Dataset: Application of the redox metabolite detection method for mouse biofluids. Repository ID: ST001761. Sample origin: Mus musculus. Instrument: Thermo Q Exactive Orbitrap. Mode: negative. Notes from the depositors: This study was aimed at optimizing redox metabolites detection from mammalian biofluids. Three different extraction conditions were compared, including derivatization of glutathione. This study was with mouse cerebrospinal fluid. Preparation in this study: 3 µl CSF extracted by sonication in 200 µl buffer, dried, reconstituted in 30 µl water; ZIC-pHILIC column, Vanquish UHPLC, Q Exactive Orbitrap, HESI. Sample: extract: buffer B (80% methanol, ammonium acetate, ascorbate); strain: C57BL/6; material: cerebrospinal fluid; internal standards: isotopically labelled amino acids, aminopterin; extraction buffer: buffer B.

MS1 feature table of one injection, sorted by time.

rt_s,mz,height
1227,257.981,1.6e4
1228,328.850,2.1e4
1228,125.024,2.0e4
1228,554.755,1.9e4
1228,262.903,1.9e4
1228,320.835,1.7e4
1228,123.045,1.6e4
1229,282.903,3.8e4
1229,222.885,3.7e4
1229,94.030,1.6e4
1229,232.937,1.6e4
1229,156.908,1.5e4
1232,276.854,5.6e4
1232,93.019,3.8e4
1232,216.931,2.8e4
1232,464.764,2.6e4
1232,426.799,2.4e4
1232,126.020,1.9e4
1232,344.824,1.5e4
1234,382.818,6.3e4
1234,96.977,4.4e4
1234,250.919,2.9e4
1234,128.997,1.9e4
1234,322.871,1.7e4
1235,398.793,2.3e4
1235,488.782,2.7e4
1235,504.756,2.1e4
1235,153.031,1.5e4
1237,160.949,8.8e4
1237,236.861,4.8e4
1237,198.905,2.7e4
1237,139.976,2.3e4
1237,169.098,1.8e4
1237,153.092,1.8e4
1237,238.859,1.7e4
1237,348.841,1.6e4
1238,342.826,6.7e4
1238,95.986,3.9e4
1238,270.893,3.4e4
1238,154.916,3.2e4
1238,360.827,2.8e4
1239,262.878,2.4e4
1240,118.958,3.6e4
1240,134.047,2.2e4
1240,221.182,2.0e4
1240,254.863,1.8e4
1240,187.061,1.7e4
1241,358.800,2.2e4
1243,157.051,1.7e4
1243,304.861,1.6e4
1244,310.886,1.8e4
1244,96.985,1.6e4
1246,224.083,3.1e4
1246,169.087,2.8e4
1246,128.997,1.7e4
1246,127.051,1.6e4
1246,213.150,1.5e4
1247,108.046,1.8e4
1250,292.875,2.1e4
1250,153.092,1.9e4
1252,134.047,1.9e4
1252,249.171,1.7e4
1258,268.924,1.7e4
1258,223.134,1.5e4
